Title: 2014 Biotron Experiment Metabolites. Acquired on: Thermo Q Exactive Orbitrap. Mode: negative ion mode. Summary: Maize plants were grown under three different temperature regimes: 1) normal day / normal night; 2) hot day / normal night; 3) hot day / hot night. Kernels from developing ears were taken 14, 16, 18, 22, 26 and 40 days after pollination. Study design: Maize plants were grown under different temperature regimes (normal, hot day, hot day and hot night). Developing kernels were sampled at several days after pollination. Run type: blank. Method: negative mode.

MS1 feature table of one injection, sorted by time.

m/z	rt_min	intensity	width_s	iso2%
91.0126	1.26	1.9e4	8	-
99.9254	1.29	3.9e4	3	-
118.0144	1.29	1.7e4	3	-
266.8477	1.30	1.8e4	4	-
308.8635	1.30	3.4e4	18	-
157.0116	1.30	2.5e4	12	-
386.8573	1.30	1.8e4	13	-
178.8152	1.31	2.2e4	38	-
110.0245	1.32	2.1e4	25	-
231.8944	1.32	1.7e4	2	-
392.8745	1.32	1.9e4	2	-
170.9029	1.33	1.7e4	3	-
302.8948	1.33	1.7e4	3	-
90.9932	1.34	2.7e4	3	-
158.9390	1.34	1.9e4	17	-
88.9966	1.34	1.7e4	9	-
100.9333	1.36	1.7e5	7	-
202.9287	1.36	4.1e4	71	-
75.0080	1.37	9.3e4	2	-
234.7610	1.37	2.1e4	3	-
99.9254	1.37	3.4e4	7	-
100.9333	1.38	1.8e5	1	-
111.0086	1.38	2.3e4	15	-
141.0306	1.38	2.0e4	2	-
158.8931	1.38	2.0e4	10	-
102.9332	1.40	3.0e4	3	-
398.8860	1.41	1.6e4	3	-
100.9333	1.42	1.6e5	6	-
190.9136	1.42	3.4e4	164	-
302.8945	1.43	1.9e4	4	-
75.0080	1.44	9.6e4	6	-
171.9103	1.44	7.6e4	269	-
127.0148	1.45	9.2e4	162	-
102.9332	1.46	3.7e4	4	-
141.0193	1.46	1.9e4	5	-
200.9131	1.46	1.9e4	11	-
440.8871	1.47	2.2e4	3	-
114.9339	1.48	1.7e5	10	-
259.9186	1.48	2.1e4	8	-
102.9331	1.49	2.6e4	2	-
